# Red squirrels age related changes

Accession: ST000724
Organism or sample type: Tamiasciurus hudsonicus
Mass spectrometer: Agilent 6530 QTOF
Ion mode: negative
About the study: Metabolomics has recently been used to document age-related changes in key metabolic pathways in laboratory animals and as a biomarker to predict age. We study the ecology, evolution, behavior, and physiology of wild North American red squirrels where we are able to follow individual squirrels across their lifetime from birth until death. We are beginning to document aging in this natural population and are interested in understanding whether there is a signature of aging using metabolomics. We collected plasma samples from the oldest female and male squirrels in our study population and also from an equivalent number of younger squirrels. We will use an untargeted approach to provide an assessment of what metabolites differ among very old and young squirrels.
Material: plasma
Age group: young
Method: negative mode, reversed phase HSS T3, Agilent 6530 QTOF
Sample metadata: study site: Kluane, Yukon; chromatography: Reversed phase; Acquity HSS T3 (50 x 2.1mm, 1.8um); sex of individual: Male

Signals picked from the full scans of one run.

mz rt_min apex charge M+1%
309.206 20.13 2.8e3 1 22
287.613 20.13 1.2e3 - -
430.316 20.15 2.0e3 - -
269.838 20.16 1.9e3 - -
265.851 20.16 1.2e3 - -
217.866 20.18 1.6e3 - -
566.278 20.19 2.8e3 - -
257.175 20.19 2.3e3 - -
215.869 20.19 2.0e3 - -
619.349 20.19 1.6e3 1 38
437.220 20.19 1.5e3 1 27
233.861 20.20 1.5e3 - -
289.123 20.22 1.3e3 - -
345.143 20.23 1.6e3 - -
379.211 20.23 2.3e3 1 26
391.285 20.23 2.1e3 1 29
335.221 20.23 1.4e3 - -
134.893 20.24 2.7e3 - -
279.867 20.24 1.4e3 - -
233.155 20.24 1.2e3 - -
134.864 20.27 1.3e3 - -
471.260 20.28 2.5e3 1 26
165.895 20.28 1.2e3 - -
243.196 20.30 1.7e3 - -
667.407 20.33 1.6e3 1 40
215.164 20.33 1.5e3 - -
413.219 20.34 2.0e3 1 29
215.165 20.34 1.7e3 - -
383.189 20.34 1.5e3 - -
265.854 20.34 1.2e3 - -
454.297 20.35 6.5e3 1 35
490.274 20.35 4.8e3 1 35
134.865 20.35 2.1e3 - -
401.232 20.35 1.2e3 - -
500.301 20.36 2.1e3 - -
119.908 20.37 2.0e3 - -
283.191 20.37 1.9e3 - -
447.260 20.38 2.7e3 1 26
381.226 20.38 2.7e3 1 21
349.217 20.38 2.5e3 - -
397.223 20.38 2.1e3 - -
485.260 20.38 1.5e3 - -
371.198 20.39 1.3e3 - -
407.279 20.40 1.3e3 - -
453.212 20.42 3.9e3 1 22
443.184 20.42 1.9e3 1 23
609.363 20.42 1.3e3 - -
271.192 20.43 5.2e3 - -
257.131 20.44 4.1e3 1 30
315.198 20.46 2.9e3 1 23
271.835 20.46 1.3e3 - -
239.164 20.49 1.3e3 - -
475.306 20.50 4.2e3 1 34
831.416 20.50 1.7e3 1 49
217.866 20.50 1.2e3 - -
378.207 20.52 2.0e3 - -
279.197 20.53 4.9e3 1 20
465.212 20.53 3.0e3 1 24
455.183 20.53 1.4e3 1 27
136.892 20.55 1.5e3 - -
485.260 20.56 1.8e3 - -
627.375 20.56 1.4e3 - -
289.125 20.57 1.3e3 - -
407.281 20.58 3.9e3 1 31
725.365 20.59 2.1e3 1 42
505.354 20.59 1.4e3 1 30
735.394 20.60 5.1e3 1 38
215.868 20.60 1.6e3 - -
623.380 20.61 6.1e3 1 34
317.212 20.61 5.3e3 1 25
453.286 20.61 1.3e3 1 48
389.219 20.62 2.0e3 1 29
385.203 20.62 1.3e3 1 34
431.337 20.63 1.6e3 1 30
426.135 20.64 2.5e3 1 35
403.212 20.67 1.4e3 1 36
257.822 20.67 1.2e3 - -
315.253 20.68 1.9e3 - -
371.198 20.68 1.3e3 - -
391.284 20.69 1.8e3 1 23
315.196 20.70 2.2e3 1 25
293.211 20.71 3.9e3 1 24
309.206 20.72 1.6e3 - -
248.961 20.73 1.7e3 - -
289.121 20.77 1.4e3 - -
957.976 20.77 1.2e3 - -
215.870 20.78 1.5e3 - -
373.223 20.80 5.3e3 1 29
163.897 20.81 2.6e3 - -
229.180 20.81 1.2e3 - -
315.196 20.82 4.0e3 1 24
444.334 20.83 3.0e3 - -
257.211 20.83 2.3e3 - -
349.236 20.84 2.1e3 1 28
257.819 20.84 1.5e3 - -
253.181 20.85 1.8e3 - -
344.223 20.86 5.7e3 1 26
269.211 20.86 1.7e3 1 20
351.230 20.88 3.5e3 1 23
383.241 20.88 3.1e3 1 28
389.218 20.89 5.6e3 1 25
365.233 20.89 2.7e3 1 22
175.020 20.90 1.5e3 - -
309.206 20.91 1.2e3 - -
621.362 20.92 1.5e3 1 35
314.243 20.93 1.8e3 - -
385.204 20.93 1.9e3 1 29
233.861 20.93 1.3e3 - -
445.295 20.97 6.3e3 1 33
242.945 20.97 2.5e3 - -
481.274 20.97 1.2e3 1 31
217.865 20.98 1.2e3 - -
329.233 20.98 1.8e3 1 23
241.181 21.01 2.1e3 - -
470.209 21.01 1.4e3 - -
146.933 21.01 1.2e3 - -
313.181 21.02 5.5e3 1 22
381.224 21.02 1.7e3 - -
381.168 21.02 1.6e3 1 29
373.221 21.03 1.6e3 - -
347.222 21.03 1.3e3 - -
349.218 21.03 1.2e3 - -
248.961 21.05 1.8e3 - -
289.122 21.07 1.4e3 - -
361.223 21.08 7.0e3 1 20
553.373 21.08 4.1e3 1 34
317.212 21.08 1.3e3 - -
164.926 21.09 2.4e3 - -
543.343 21.09 2.1e3 1 27
301.157 21.09 1.2e3 - -
376.226 21.10 7.3e3 - -
379.249 21.11 2.1e3 - -
473.276 21.11 1.9e3 1 32
311.221 21.11 1.3e3 - -
384.219 21.14 1.4e3 - -
293.210 21.14 1.4e3 - -
136.893 21.14 1.4e3 - -
349.216 21.16 1.6e3 - -
467.222 21.17 1.2e3 - -
295.227 21.18 1.8e3 - -
266.152 21.18 1.8e3 - -
610.303 21.20 5.5e3 1 39
381.230 21.20 1.6e3 - -
385.201 21.21 3.1e3 1 25
421.260 21.21 1.2e3 - -
477.320 21.23 1.9e3 - -
595.382 21.23 1.8e3 1 37
753.406 21.23 1.2e3 - -
807.418 21.24 1.3e3 1 61
305.180 21.25 3.6e3 - -
593.369 21.27 3.7e3 1 39
621.363 21.27 1.6e3 1 49
458.312 21.27 1.5e3 1 42
132.940 21.27 1.3e3 - -
584.356 21.28 4.6e3 1 36
574.327 21.28 1.4e3 1 27
351.230 21.29 5.8e3 1 27
383.241 21.29 4.1e3 1 28
697.381 21.29 3.6e3 1 44
333.206 21.29 2.7e3 1 25
373.208 21.29 1.8e3 - -
415.179 21.29 1.3e3 - -
267.146 21.29 1.7e3 - -
492.354 21.30 4.4e3 1 27
307.189 21.30 3.1e3 - -
482.325 21.30 1.4e3 - -
387.311 21.31 3.5e3 1 23
229.180 21.31 2.0e3 - -
293.212 21.31 1.8e3 - -
287.612 21.31 1.2e3 - -
364.225 21.32 1.5e3 - -
207.837 21.33 1.7e3 - -
319.194 21.33 1.7e3 - -
201.889 21.33 1.2e3 - -
389.270 21.34 3.1e3 1 31
233.861 21.34 1.2e3 - -
823.449 21.35 1.6e3 1 46
289.120 21.35 1.4e3 - -
311.222 21.38 2.8e3 - -
329.229 21.38 1.3e3 1 25
633.399 21.38 1.2e3 1 55
205.840 21.39 1.6e3 - -
333.136 21.40 1.7e3 - -
512.299 21.41 6.1e3 1 29
163.897 21.41 3.0e3 - -
536.299 21.41 1.7e3 - -
681.386 21.42 3.4e3 1 38
119.908 21.42 2.5e3 - -
502.272 21.42 1.4e3 - -
593.371 21.44 7.4e3 1 35
485.260 21.44 7.1e3 - -
269.212 21.44 5.5e3 1 26
267.192 21.44 1.5e3 - -
337.231 21.44 1.4e3 - -
651.411 21.45 3.8e3 1 35
363.212 21.45 2.3e3 - -
307.204 21.45 1.8e3 - -
339.217 21.46 3.2e3 - -
331.204 21.46 1.7e3 - -
297.234 21.46 1.2e3 - -
